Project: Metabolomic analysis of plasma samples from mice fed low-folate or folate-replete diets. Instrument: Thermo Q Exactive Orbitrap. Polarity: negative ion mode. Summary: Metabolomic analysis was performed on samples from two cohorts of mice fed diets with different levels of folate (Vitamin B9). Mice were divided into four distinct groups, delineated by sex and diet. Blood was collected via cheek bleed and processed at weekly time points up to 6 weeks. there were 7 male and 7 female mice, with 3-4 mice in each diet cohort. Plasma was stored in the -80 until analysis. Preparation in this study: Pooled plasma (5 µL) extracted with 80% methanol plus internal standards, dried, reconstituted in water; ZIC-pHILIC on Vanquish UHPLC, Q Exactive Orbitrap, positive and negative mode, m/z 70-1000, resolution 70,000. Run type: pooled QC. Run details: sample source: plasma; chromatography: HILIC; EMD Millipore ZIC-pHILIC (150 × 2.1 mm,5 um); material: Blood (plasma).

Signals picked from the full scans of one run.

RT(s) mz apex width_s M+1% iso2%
133 216.088 2.3e6 8 10 -
133 309.102 1.1e6 5 - -
133 170.046 9.7e5 8 7 -
133 214.146 8.3e5 5 12 -
133 128.036 7.1e5 11 - -
133 257.177 5.8e5 6 - -
133 241.145 4.1e5 6 - -
133 242.141 3.9e5 6 13 -
133 443.157 3.3e5 5 - -
133 412.118 2.9e5 6 - -
135 206.083 7.2e5 13 11 -
138 172.992 1.0e6 4 - -
138 194.906 4.7e5 60 - -
139 172.959 7.8e5 37 - -
147 172.992 1.4e7 14 6 5
147 166.055 3.2e6 46 - -
147 222.027 3.0e5 29 - -
153 91.022 1.3e6 22 - -
153 171.013 4.1e5 17 7 5
158 192.067 9.1e5 30 12 -
159 94.981 3.6e6 19 - -
160 253.018 3.0e5 13 14 -
164 202.073 3.5e5 32 - -
167 115.040 9.3e5 18 - -
172 188.987 1.7e6 11 6 5
172 101.061 4.6e5 30 5 -
178 178.051 3.7e5 20 10 -
182 172.958 7.4e5 14 - -
183 121.030 1.2e6 18 7 -
183 217.018 4.1e5 11 8 4
188 139.007 4.9e5 107 - -
189 172.958 8.4e5 7 - -
192 94.981 3.6e6 23 - -
192 117.056 5.1e5 19 6 -
192 203.998 2.8e5 12 - -
194 186.114 1.8e6 27 - -
195 94.981 3.3e6 7 - -
202 188.003 3.2e5 12 8 5
204 172.958 8.2e5 14 - -
204 376.017 2.9e5 14 18 6
205 202.052 1.1e6 16 12 -
206 124.992 7.8e5 12 - -
208 172.958 7.4e5 17 - -
210 94.981 3.6e6 5 - -
212 183.067 1.8e6 13 10 -
221 94.981 3.6e6 7 - -
221 137.036 7.0e5 11 - -
230 172.958 8.0e5 42 - -
233 279.996 8.4e5 13 7 8
237 94.981 3.9e6 6 - -
240 204.067 9.8e5 17 13 -
242 212.003 2.9e7 17 9 5
242 89.025 3.3e5 6 - -
242 79.957 2.9e5 12 - -
249 172.098 6.6e5 30 - -
249 131.072 5.1e5 24 7 -
250 179.035 6.6e5 20 12 -
252 94.981 3.9e6 6 - -
254 103.040 1.0e6 19 5 -
254 89.025 3.5e5 11 - -
255 94.981 3.9e6 17 - -
255 146.909 3.8e5 12 - -
266 87.009 1.6e6 18 3 -
271 172.958 7.8e5 10 - -
276 128.036 1.2e6 24 - -
278 218.104 7.6e5 29 - -
278 89.025 3.9e5 27 - -
278 348.043 3.5e5 24 13 7
279 112.052 2.9e5 18 - -
283 94.981 3.7e6 5 - -
290 94.981 3.8e6 5 - -
290 172.958 8.4e5 18 - -
290 166.018 3.5e5 5 - -
296 166.018 1.4e6 7 - -
300 338.038 6.5e5 26 12 6
300 111.020 3.5e5 20 5 -
301 164.072 5.2e6 20 10 -
302 94.981 4.0e6 11 - -
302 174.099 2.4e6 20 - -
302 166.018 1.8e6 7 - -
307 181.051 1.2e6 19 9 -
309 172.958 8.9e5 13 - -
311 196.029 4.8e5 19 6 5
314 172.958 1.2e6 5 - -
315 89.025 3.8e5 35 - -
321 103.040 8.9e5 20 - -
325 139.007 5.8e5 81 4 -
326 172.958 1.4e6 13 - -
329 89.025 1.8e6 5 - -
333 89.025 2.9e7 5 1 -
335 139.007 6.1e5 20 - -
335 170.997 5.8e5 225 - -
337 89.021 5.8e5 13 - -
338 143.108 4.4e5 140 - -
339 166.055 3.9e6 181 - -
339 76.970 5.2e5 14 - -
339 348.954 5.2e5 16 - -
339 304.053 4.4e5 20 13 10
339 187.049 3.4e5 11 - -
341 130.088 9.6e6 19 7 1
341 336.899 5.3e5 43 - -
343 89.022 6.6e5 13 - -
344 187.042 2.8e7 13 7 1
344 186.046 6.7e6 13 2 30
344 270.976 3.6e6 18 - -
344 90.028 3.6e6 14 2 -
344 137.105 1.5e6 16 - -
344 288.987 1.0e6 16 - -
344 269.980 8.8e5 18 - -
344 366.964 3.7e5 18 28 -
344 192.999 3.6e5 18 - -
344 271.975 3.6e5 18 26 -
345 89.025 1.1e8 18 3 1
345 94.981 4.2e6 33 - -
345 115.021 4.8e5 15 - -
345 193.072 4.1e5 15 10 -
345 221.013 3.6e5 14 - -
345 87.009 3.4e5 20 - -
346 187.049 4.1e5 12 - -
346 287.990 2.9e5 16 - -
348 89.002 3.5e5 13 - -
349 89.028 3.2e5 16 - -
352 166.055 3.8e6 164 - -
352 103.040 6.7e5 18 5 -
357 89.025 3.5e7 7 - -
368 304.053 2.8e5 11 13 -
369 137.105 1.4e6 18 - -
370 172.958 1.5e6 54 - -
371 267.074 2.7e6 19 12 2
371 135.032 5.1e5 18 - -
374 196.073 3.9e5 15 10 -
380 322.010 6.1e5 21 12 12
381 302.001 1.3e6 18 - -
381 155.010 4.8e5 14 7 -
381 111.020 4.2e5 15 5 -
382 148.044 1.7e6 9 13 5
383 128.036 8.0e6 15 5 1
384 203.083 9.5e6 17 12 -
384 154.058 7.3e5 17 - -
384 379.979 2.8e5 17 - -
385 94.981 4.1e6 13 - -
385 377.049 1.2e6 21 17 6
385 414.171 4.3e5 20 20 -
387 170.997 6.5e5 12 - -
387 429.156 5.0e5 15 26 -
388 225.065 7.3e5 23 - -
390 139.007 6.1e5 24 - -
394 172.958 2.0e6 12 - -
397 139.007 7.3e5 8 - -
399 170.997 7.0e5 49 - -
399 187.073 5.9e5 13 8 -
400 94.981 4.0e6 24 - -
402 137.036 3.2e5 5 - -
406 119.035 9.4e5 6 5 -
408 124.992 1.1e7 14 2 4
408 146.046 4.8e5 14 6 -
408 185.043 2.8e5 14 8 -
409 163.062 7.6e6 14 7 1
409 327.131 6.6e5 12 12 -
412 137.036 1.5e6 14 7 -
413 189.041 7.0e5 13 8 -
413 223.029 6.0e5 18 5 25
416 243.063 3.0e6 14 9 1
416 153.031 2.9e5 15 9 6
421 172.958 3.4e6 41 - -
421 154.948 1.7e6 42 - -
425 199.038 3.2e5 13 - -
428 259.130 3.9e5 17 11 -
432 116.072 6.3e6 14 6 1
432 122.086 4.8e5 14 - -
433 91.022 5.6e5 69 - -
433 290.037 3.3e5 17 - -
434 151.027 2.5e6 13 5 -
434 191.020 3.8e5 24 - -
436 94.981 4.2e6 7 - -
436 129.020 3.0e5 20 7 -
439 139.007 6.2e5 66 - -
439 123.902 3.7e5 199 - -
442 173.057 2.7e5 13 6 -
445 152.996 1.3e6 13 3 -
445 170.997 7.2e5 42 - -
449 114.056 2.3e6 13 6 -
449 120.070 5.1e5 13 - -
449 251.102 3.2e5 11 10 -
450 187.098 3.4e5 17 13 -
453 94.981 3.8e6 7 - -
453 172.958 2.8e6 17 - -
455 89.025 7.3e5 46 - -
461 354.033 2.0e6 14 14 5
461 202.049 7.0e5 14 9 -
462 180.067 6.4e6 14 10 1
462 383.124 6.8e5 12 20 4
462 364.060 5.0e5 17 11 7
462 391.156 4.4e5 17 17 92
462 179.057 3.1e5 17 21 9
463 94.981 4.4e6 21 - -
463 190.094 1.8e6 14 - -
463 105.020 4.4e5 13 - -
464 123.902 4.1e5 19 - -
467 149.046 4.1e5 14 8 -
471 154.948 1.5e6 21 - -
476 172.958 3.2e6 16 - -
477 173.958 3.6e5 88 - -
480 277.087 3.1e5 11 11 -
483 361.008 3.5e5 14 10 -
488 172.958 3.3e6 18 - -
488 154.948 1.8e6 29 - -
488 173.094 6.0e5 13 8 -
488 143.108 3.9e5 24 - -
488 292.892 3.1e5 82 - -
492 76.970 5.1e5 172 - -
493 164.039 4.3e5 11 - -
498 167.021 2.0e7 12 6 1
498 335.050 6.0e6 8 9 1
498 91.022 5.8e5 49 - -
499 166.014 4.2e5 11 - -
499 189.004 4.2e5 11 7 -
499 168.019 3.1e5 11 - -
501 169.850 2.8e5 8 - -
502 80.917 8.0e5 5 - -
502 165.041 4.6e5 13 - -
503 270.946 3.7e5 12 11 104
503 222.765 3.2e5 8 - -
505 135.030 5.4e6 14 4 -
505 123.902 6.0e5 7 - -
505 245.044 4.1e5 11 7 -
505 239.004 3.0e5 17 - -
506 170.834 8.1e5 5 - -
506 178.816 6.2e5 9 - -
506 91.022 5.0e5 7 - -
506 176.818 3.7e5 9 - -
506 212.786 3.0e5 8 - -
506 180.813 2.9e5 9 - -
507 132.868 1.9e6 5 - -
507 89.025 6.9e5 9 - -
507 167.837 6.8e5 5 - -
507 214.784 5.7e5 7 - -
507 216.781 5.5e5 8 - -
507 213.785 3.4e5 7 - -
508 80.917 1.1e6 11 - -
508 330.862 6.1e5 12 14 105
509 134.866 2.6e6 6 - -
509 78.919 9.9e5 13 - -
509 168.837 9.4e5 6 - -
509 254.883 8.7e5 13 - -
509 252.885 8.6e5 13 - -
511 169.834 1.4e6 11 - -
512 170.834 1.6e6 12 - -
512 226.997 1.3e6 19 7 32
513 92.928 9.5e5 5 - -
514 157.037 1.4e6 16 5 -
514 268.902 4.1e5 9 - -
514 233.925 4.1e5 11 13 -
514 128.892 3.7e5 5 - -
515 208.935 7.5e6 11 - -
515 210.932 3.1e6 11 - -
515 232.925 2.6e6 9 - -
515 286.913 2.6e6 11 - -
515 288.910 1.2e6 11 - -
515 209.935 7.5e5 11 9 39
515 287.912 3.8e5 11 - -
515 311.913 3.7e5 9 - -
515 650.142 3.7e5 12 43 39
515 329.923 3.5e5 8 - -
516 312.909 1.6e6 8 22 41
516 330.920 1.4e6 8 23 44
516 258.921 1.1e6 8 - -
516 94.925 8.6e5 14 - -
516 336.899 6.3e5 8 24 13
516 276.932 5.1e5 8 - -
516 198.089 2.8e5 8 - -
516 257.925 2.8e5 8 - -
518 92.928 1.3e6 11 - -
518 130.890 1.3e6 7 10 42
518 128.892 1.1e6 6 11 -
518 246.058 1.1e6 16 9 37
518 96.970 8.1e5 14 - -
518 196.065 4.8e5 14 6 -
518 198.955 4.5e5 8 - -
518 146.867 2.7e5 11 - -
519 89.025 1.1e6 12 - -
520 98.967 3.1e5 14 - -
520 80.965 3.0e5 365 - -
521 319.007 1.8e6 9 16 36
521 318.011 4.3e5 9 - -
522 132.868 3.0e6 20 - -
522 136.863 8.7e5 23 - -
522 134.895 4.2e5 18 - -
523 215.033 4.0e7 34 7 34
523 167.837 1.2e6 11 - -
523 171.832 7.2e5 9 - -
523 197.808 5.8e5 12 - -
523 195.811 4.3e5 12 - -
525 170.834 1.9e6 12 - -
526 293.011 1.4e6 31 - -
526 168.837 1.2e6 20 - -
526 172.831 1.0e6 25 7 38
526 295.008 4.8e5 33 5 -
526 118.051 4.7e5 4 - -
526 71.014 2.8e5 7 - -
529 166.055 2.1e6 20 - -
532 113.025 1.1e6 12 - -
532 91.022 5.7e5 91 - -
533 118.051 3.4e6 13 5 1
533 166.055 2.1e6 7 - -
533 298.115 1.5e6 13 11 -
533 123.062 5.0e5 8 - -
536 171.007 1.3e6 13 4 -
536 318.097 6.2e5 10 12 -
536 197.023 3.6e5 10 6 -
536 115.077 3.1e5 300 9 -
537 154.063 1.1e7 15 7 -
537 88.041 2.3e6 6 - -
537 113.025 1.3e6 6 - -
537 256.096 4.5e5 10 - -
537 334.126 3.8e5 19 - -
539 163.074 4.3e6 17 - -
539 132.868 1.1e6 17 - -
539 130.062 1.0e6 8 - -
539 101.025 6.1e5 17 - -
539 71.014 4.8e5 13 - -
539 383.101 4.7e5 10 19 -
539 283.114 4.1e5 8 8 -
539 242.080 3.7e5 14 - -
539 387.166 2.7e5 8 16 -
540 195.051 5.5e6 10 6 1
540 310.126 6.1e5 12 12 -
541 165.041 1.1e6 13 6 -
541 130.051 5.7e5 12 - -
542 310.115 3.7e5 12 13 -
543 123.902 6.7e5 21 - -
544 94.981 4.7e6 80 - -
547 166.055 2.1e6 50 - -
548 367.106 2.5e7 17 14 3
548 366.110 6.3e6 17 - -
548 547.169 3.6e6 13 22 5
548 283.030 1.9e6 20 - -
548 546.173 9.1e5 13 - -
548 282.034 5.0e5 19 - -
548 463.094 4.3e5 22 22 -
549 179.057 2.9e6 16 7 1
549 113.025 2.5e6 16 6 -
549 89.025 2.5e6 31 3 -
549 101.025 1.0e6 15 5 -
549 161.046 9.7e5 23 8 -
549 71.014 9.4e5 15 4 -
549 445.084 9.2e5 17 19 5
549 359.120 7.2e5 14 13 3
549 143.035 6.7e5 22 8 -
549 119.035 6.0e5 16 5 -
549 85.030 5.9e5 20 - -
550 87.009 3.7e5 29 - -
551 361.008 2.4e6 21 13 5
551 127.052 1.2e6 3 - -
551 128.036 8.4e5 5 - -
551 131.035 3.5e5 21 9 -
551 95.014 2.9e5 19 - -
553 124.008 1.3e6 3 - -
553 123.902 6.7e5 8 - -
553 360.012 5.7e5 21 - -
553 438.985 3.1e5 21 26 11
554 143.108 4.4e5 83 - -
555 239.065 3.1e5 9 - -
555 307.115 2.8e5 10 13 -
556 325.126 4.4e6 9 13 3
556 128.036 1.9e6 7 5 -
557 145.062 3.8e7 12 0 1
557 127.052 3.5e6 10 6 -
557 146.066 2.1e6 12 2 -
557 313.114 2.0e6 9 12 -
558 167.044 1.1e6 13 5 -
558 319.028 9.9e5 10 10 7
558 335.096 3.9e5 20 14 -
561 292.059 1.5e6 9 9 4
561 79.957 3.2e5 6 - -
563 125.007 3.1e5 19 - -
564 124.008 4.4e7 18 0 5
564 125.011 1.0e6 16 - -
564 304.071 3.9e5 19 - -
564 79.957 3.8e5 13 - -
565 271.004 2.4e6 16 - -
567 249.023 5.6e5 11 - -
567 121.030 4.6e5 115 - -
567 165.020 4.1e5 58 10 -
567 124.003 3.0e5 14 - -
569 466.125 2.4e6 13 16 3
569 131.046 1.0e6 13 5 -
569 341.110 9.7e5 13 14 -
569 124.013 3.2e5 14 11 76
570 245.013 1.6e6 14 9 4
571 375.951 1.2e6 19 17 16
571 297.973 9.4e5 19 - -
572 94.981 4.8e6 11 - -
574 89.025 6.9e5 11 - -
576 131.047 6.5e5 11 - -
580 172.958 4.1e6 12 - -
580 188.057 8.0e5 11 7 -
581 154.948 2.1e6 18 - -
582 114.020 2.8e5 14 - -
583 170.997 5.8e5 112 4 -
